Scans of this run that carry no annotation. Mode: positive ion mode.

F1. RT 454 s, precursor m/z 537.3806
- 133.0982:67
- 157.0251:75
- 181.0146:63
- 195.1442:100
- 213.0978:86
- 215.0650:70
- 219.0124:67
- 243.0893:63
- 289.1423:67
- 299.3007:69
- 330.9260:64
- 353.3293:72
- 359.2116:69
- 371.2332:64
- 401.1082:72
- 438.1412:66
- 453.1852:77
- 478.1032:66
- 509.2685:67
- 534.3331:77
- 535.1844:70
- 535.3220:77

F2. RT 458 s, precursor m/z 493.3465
- 131.0696:64
- 135.0478:61
- 165.1272:77
- 173.0688:100
- 193.1202:61
- 229.1628:78
- 252.1646:68
- 259.1746:77
- 267.1647:78
- 270.3119:61
- 285.1730:65
- 316.1223:62
- 317.2059:91
- 341.1516:72
- 356.8997:81
- 362.7888:69
- 427.1392:72
- 445.9574:73
- 453.2045:73
- 458.3089:84
- 459.3224:69
- 491.2963:91

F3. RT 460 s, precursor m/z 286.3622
- 111.1123:33
- 128.1018:31
- 135.1193:32
- 144.1030:37
- 147.1191:31
- 155.0959:43
- 159.1243:38
- 213.1642:31
- 225.2229:33
- 227.1834:40
- 229.1915:53
- 229.2135:56
- 235.2750:39
- 244.1826:34
- 257.1931:39
- 257.2619:40
- 260.2134:34
- 267.1629:100
- 268.1597:57
- 268.2958:36
- 269.2208:56
- 284.2160:49

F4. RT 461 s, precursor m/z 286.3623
- 95.0824:32
- 111.1162:30
- 111.1311:44
- 120.0887:33
- 121.1049:33
- 123.1150:30
- 147.1107:31
- 158.1067:38
- 159.1193:35
- 165.0860:34
- 168.0577:34
- 190.1583:33
- 200.1530:55
- 205.2006:36
- 230.1988:36
- 247.1208:32
- 248.1828:35
- 258.2555:33
- 265.1254:31
- 267.1626:100
- 268.3043:33
- 269.2218:77

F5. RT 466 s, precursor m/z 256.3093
- 101.0048:89
- 102.0938:88
- 114.0175:75
- 116.1092:71
- 135.1190:96
- 142.0910:77
- 159.1465:82
- 170.0134:70
- 178.9184:80
- 181.0114:100
- 186.1805:80
- 209.1243:84
- 213.9201:77
- 223.2064:88
- 230.9568:62
- 234.0885:71
- 234.1798:79
- 236.1207:95
- 241.2136:70
- 254.1680:79

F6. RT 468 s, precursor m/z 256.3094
- 70.0070:83
- 113.9664:71
- 116.1030:74
- 137.0973:68
- 148.1008:80
- 150.9600:69
- 158.9811:54
- 171.0323:77
- 177.0655:75
- 177.1714:60
- 182.1004:66
- 195.0716:100
- 197.0249:68
- 205.1990:66
- 209.1074:65
- 213.0365:62
- 214.9171:57
- 234.9849:62
- 236.9689:68
- 241.2123:68
- 254.2827:58

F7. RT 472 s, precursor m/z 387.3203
- 128.9252:11
- 133.0567:10
- 135.1169:11
- 170.1097:10
- 177.0962:14
- 181.0889:10
- 189.0511:11
- 199.1424:10
- 217.1188:65
- 221.1119:11
- 258.1562:100
- 259.1625:21
- 261.1437:15
- 271.1539:9
- 275.1648:16
- 299.1613:54
- 300.1611:16
- 302.1717:11
- 309.2140:10
- 369.2387:32
- 370.2424:12
- 385.2378:11

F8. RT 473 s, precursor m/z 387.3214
- 133.1004:7
- 160.0504:7
- 178.0933:15
- 204.1084:10
- 217.1185:70
- 218.1267:13
- 220.1448:10
- 221.1097:8
- 257.1478:9
- 258.1578:100
- 259.1611:16
- 260.1699:9
- 270.1544:8
- 273.1492:8
- 275.1582:17
- 287.1617:13
- 299.1610:64
- 300.1634:22
- 316.1721:8
- 322.2121:7
- 369.2390:37
- 385.1729:9

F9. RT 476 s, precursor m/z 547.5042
- 117.0785:8
- 126.1049:7
- 139.1485:9
- 228.8449:7
- 236.1302:7
- 258.0634:9
- 293.1787:100
- 294.1820:32
- 294.2947:7
- 302.1682:9
- 311.1867:58
- 312.1898:22
- 313.1939:11
- 329.1919:17
- 395.2439:8
- 412.2902:7
- 429.1436:7
- 447.2349:8
- 451.7114:10
- 530.3376:7
- 530.4017:9
- 545.3829:18

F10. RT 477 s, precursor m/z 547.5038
- 152.9274:4
- 163.1509:4
- 171.0949:6
- 209.0384:5
- 221.1142:5
- 231.1085:5
- 234.0798:6
- 252.1199:5
- 277.1079:6
- 278.1922:4
- 286.1482:5
- 291.1862:5
- 293.1769:100
- 293.8215:5
- 294.1810:28
- 311.1897:68
- 311.2437:5
- 312.1946:13
- 329.1914:12
- 544.8167:6
- 545.3761:6
- 545.4176:6

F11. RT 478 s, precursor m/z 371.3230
- 109.1012:39
- 119.0875:48
- 133.0682:52
- 183.1169:57
- 189.1305:45
- 195.0911:50
- 202.0766:52
- 205.0124:51
- 206.0566:47
- 209.1365:46
- 213.1062:41
- 238.1099:48
- 279.2320:40
- 283.2033:41
- 287.1016:44
- 289.1723:41
- 293.1736:98
- 308.2035:54
- 325.2173:41
- 328.2339:44
- 333.2719:42
- 369.2410:100

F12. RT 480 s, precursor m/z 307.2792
- 80.9473:39
- 97.1013:34
- 119.0809:31
- 131.0328:27
- 131.0806:29
- 137.1321:39
- 149.0951:26
- 164.1461:30
- 189.1550:27
- 189.9578:27
- 203.0706:31
- 205.1531:28
- 210.1531:29
- 213.2165:32
- 223.0713:31
- 243.2036:31
- 251.1946:29
- 257.1402:27
- 261.2219:33
- 305.1547:100
- 305.2027:49
- 305.2480:32

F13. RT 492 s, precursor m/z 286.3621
- 95.0821:21
- 104.0820:19
- 110.1032:19
- 117.0676:20
- 125.1300:30
- 128.1083:20
- 131.0008:27
- 143.0867:19
- 151.1456:24
- 216.1263:24
- 220.8800:27
- 224.0739:20
- 241.1069:24
- 243.0390:22
- 243.0917:21
- 243.2367:32
- 257.1624:28
- 268.3028:38
- 269.9619:21
- 284.1381:26
- 284.2598:20
- 284.2924:100

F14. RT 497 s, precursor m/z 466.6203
- 115.0758:100
- 151.0356:72
- 165.0346:62
- 173.0760:89
- 208.0638:64
- 226.0175:69
- 232.1015:72
- 239.0287:66
- 290.1305:84
- 301.1516:72
- 330.9142:66
- 339.1061:64
- 344.7067:74
- 355.1824:82
- 385.1955:74
- 391.1946:74
- 409.6874:77
- 428.4467:74
- 445.1854:80
- 448.9869:64
- 449.7885:62
- 463.7686:84

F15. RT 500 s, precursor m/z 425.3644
- 163.1456:41
- 169.0806:43
- 174.0042:51
- 187.0424:45
- 189.0181:46
- 201.1694:42
- 215.1357:42
- 219.2476:50
- 265.0861:44
- 288.9178:100
- 295.2546:40
- 313.2794:47
- 314.8806:49
- 320.2997:44
- 326.2608:48
- 331.7149:43
- 336.0896:46
- 336.9146:41
- 349.2570:52
- 355.1900:42
- 356.2072:41
- 405.1885:42

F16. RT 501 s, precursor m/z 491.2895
- 156.1358:38
- 176.0789:42
- 181.0222:36
- 206.0764:42
- 220.9402:38
- 230.9297:34
- 256.2570:40
- 267.7334:35
- 270.3055:37
- 270.3317:38
- 289.1213:34
- 291.3046:33
- 299.9304:46
- 355.1094:100
- 356.1107:69
- 357.2032:34
- 361.1559:38
- 411.1470:34
- 428.2202:35
- 444.1808:38
- 445.1898:63
- 488.3651:38

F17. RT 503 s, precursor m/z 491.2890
- 188.0865:17
- 218.0413:17
- 273.1237:14
- 288.1682:15
- 288.9220:24
- 342.8106:14
- 355.1082:100
- 356.9140:15
- 358.2236:15
- 363.1331:17
- 415.2899:16
- 428.2122:20
- 441.2996:18
- 444.1842:71
- 444.2645:17
- 445.1827:47
- 446.1847:23
- 446.2381:20
- 459.1991:15
- 460.6673:15
- 489.3246:22
- 491.2917:28

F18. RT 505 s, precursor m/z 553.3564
- 129.9874:78
- 155.0614:61
- 159.0417:59
- 173.0793:59
- 174.0205:58
- 187.0675:68
- 210.1192:59
- 235.1279:58
- 271.0759:65
- 365.0554:64
- 397.9716:72
- 425.2002:67
- 449.2036:64
- 472.4895:75
- 483.2740:88
- 505.2489:100
- 517.3397:72
- 533.1841:64
- 537.2126:61
- 550.2976:59
- 551.3502:100
- 551.8452:65

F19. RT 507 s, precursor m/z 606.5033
- 214.9263:44
- 229.0381:51
- 268.0501:61
- 277.1845:47
- 287.1224:59
- 314.7438:46
- 316.2319:56
- 322.7449:47
- 331.0963:41
- 350.1793:47
- 399.2866:42
- 428.2137:55
- 503.2484:54
- 516.2477:62
- 531.2387:96
- 541.2143:44
- 559.2357:74
- 591.2598:100
- 597.2190:46
- 603.3527:71
- 604.3722:49
- 604.4142:49

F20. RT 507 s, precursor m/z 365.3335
- 65.9320:7
- 119.0897:7
- 136.0414:7
- 149.0923:13
- 158.9626:14
- 170.1070:7
- 193.1185:12
- 221.1466:11
- 222.1586:25
- 223.1608:9
- 226.9570:11
- 233.0729:7
- 235.1269:8
- 237.1451:15
- 249.0828:8
- 263.1611:100
- 264.1656:31
- 279.1939:7
- 291.1873:13
- 347.2507:28
- 348.2529:8
- 362.7008:7

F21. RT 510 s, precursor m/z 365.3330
- 111.0377:14
- 123.0428:21
- 123.8491:13
- 153.0505:12
- 177.1232:100
- 190.8918:15
- 193.1152:17
- 194.1261:64
- 195.1324:17
- 209.1131:19
- 219.1065:12
- 224.1368:15
- 237.0549:14
- 237.1529:13
- 249.1461:18
- 263.1602:25
- 303.2348:14
- 322.1620:20
- 324.2980:16
- 347.2553:56
- 348.2612:15
- 363.1658:11

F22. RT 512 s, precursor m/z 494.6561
- 226.9512:76
- 242.2766:86
- 261.1415:44
- 278.1588:38
- 288.9189:100
- 292.9034:40
- 307.1910:89
- 311.1977:42
- 324.8821:37
- 326.1531:37
- 328.1328:54
- 329.0708:46
- 333.1519:38
- 351.1772:41
- 352.0056:53
- 352.2446:37
- 366.2683:36
- 448.2707:37
- 449.1813:37
- 449.2361:56
- 450.2237:41
- 492.3270:39

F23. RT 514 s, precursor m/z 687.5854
- 129.0562:6
- 196.0232:7
- 229.0788:6
- 235.1204:9
- 236.1515:7
- 325.2049:6
- 325.2767:6
- 332.2625:6
- 345.2059:6
- 347.2554:17
- 355.2253:100
- 355.2951:6
- 356.2289:25
- 357.2253:10
- 359.2523:6
- 390.8878:7
- 414.8679:6
- 480.7341:8
- 576.0532:7
- 580.3792:6
- 684.4785:6
- 685.4506:8

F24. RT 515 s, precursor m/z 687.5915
- 158.9684:7
- 171.0869:6
- 173.0761:7
- 182.0143:7
- 211.0195:5
- 235.1311:5
- 237.1495:5
- 254.0762:7
- 284.9507:5
- 345.2466:5
- 346.7828:5
- 347.2558:16
- 355.2253:100
- 356.2303:23
- 357.2294:8
- 365.2786:6
- 372.2645:5
- 463.2247:7
- 488.8710:6
- 531.3413:5
- 684.3535:5
- 685.3707:8

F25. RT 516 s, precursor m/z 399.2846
- 95.0338:57
- 96.0862:50
- 130.1573:100
- 137.0856:46
- 166.0769:44
- 220.9335:49
- 243.1758:42
- 255.0384:50
- 269.0769:56
- 279.1887:43
- 302.2166:45
- 315.1669:44
- 322.9695:62
- 328.1726:47
- 348.2633:49
- 356.2751:49
- 358.6530:50
- 362.1818:50
- 364.3606:91
- 365.3891:43
- 366.3712:43
- 380.3557:87

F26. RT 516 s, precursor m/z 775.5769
- 137.0600:4
- 156.1359:4
- 226.9522:4
- 243.0697:4
- 245.0601:3
- 266.9657:4
- 271.2062:3
- 335.1528:4
- 355.2278:7
- 376.8094:4
- 399.2091:100
- 400.2115:23
- 401.2059:30
- 402.2097:7
- 452.1768:7
- 500.9620:4
- 569.0013:4
- 578.3485:3
- 609.3005:4
- 649.7501:4
- 650.8311:4
- 721.3779:4

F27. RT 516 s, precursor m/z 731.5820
- 52.9874:5
- 150.1248:5
- 171.0115:6
- 179.1023:6
- 181.0840:6
- 192.0785:5
- 226.9462:14
- 243.0725:9
- 253.0750:6
- 287.1454:5
- 321.2872:5
- 324.1508:5
- 355.2241:6
- 374.4065:5
- 388.0995:6
- 399.2082:100
- 400.2104:29
- 401.2143:19
- 402.2181:5
- 461.2824:5
- 530.8509:6
- 727.4528:9

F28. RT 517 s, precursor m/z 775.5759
- 156.1352:4
- 399.2092:100
- 400.2134:21
- 401.2101:12
- 402.2066:3

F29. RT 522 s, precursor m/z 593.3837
- 171.0820:32
- 245.0853:30
- 248.0853:40
- 261.1516:28
- 341.1806:33
- 347.1615:30
- 390.6761:32
- 433.2393:31
- 456.9506:29
- 460.2189:36
- 461.2275:29
- 494.5513:39
- 503.4734:33
- 505.2334:59
- 533.2504:100
- 534.2581:54
- 548.8611:30
- 564.2345:33
- 572.7727:31
- 575.2664:32
- 591.2544:36
- 591.3979:50

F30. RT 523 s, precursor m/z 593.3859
- 111.1165:11
- 158.9788:11
- 196.1156:12
- 249.0769:9
- 249.1837:9
- 374.2647:9
- 429.3752:10
- 447.2194:19
- 460.2243:40
- 461.2287:27
- 464.2128:11
- 489.2248:11
- 492.2458:14
- 505.2215:15
- 519.2239:12
- 531.3012:10
- 533.2548:100
- 534.2575:23
- 550.5831:10
- 564.2299:12
- 565.2630:25
- 574.9421:10

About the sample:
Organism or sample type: Cyanobacteria
Mass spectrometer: maXis
Study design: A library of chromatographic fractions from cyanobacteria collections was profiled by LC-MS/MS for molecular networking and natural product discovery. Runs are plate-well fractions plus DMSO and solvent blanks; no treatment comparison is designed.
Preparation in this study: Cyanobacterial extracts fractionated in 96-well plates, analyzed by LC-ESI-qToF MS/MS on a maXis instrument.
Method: LC-ESI-qToF MS/MS, maXis
Project: Cyanobacteria
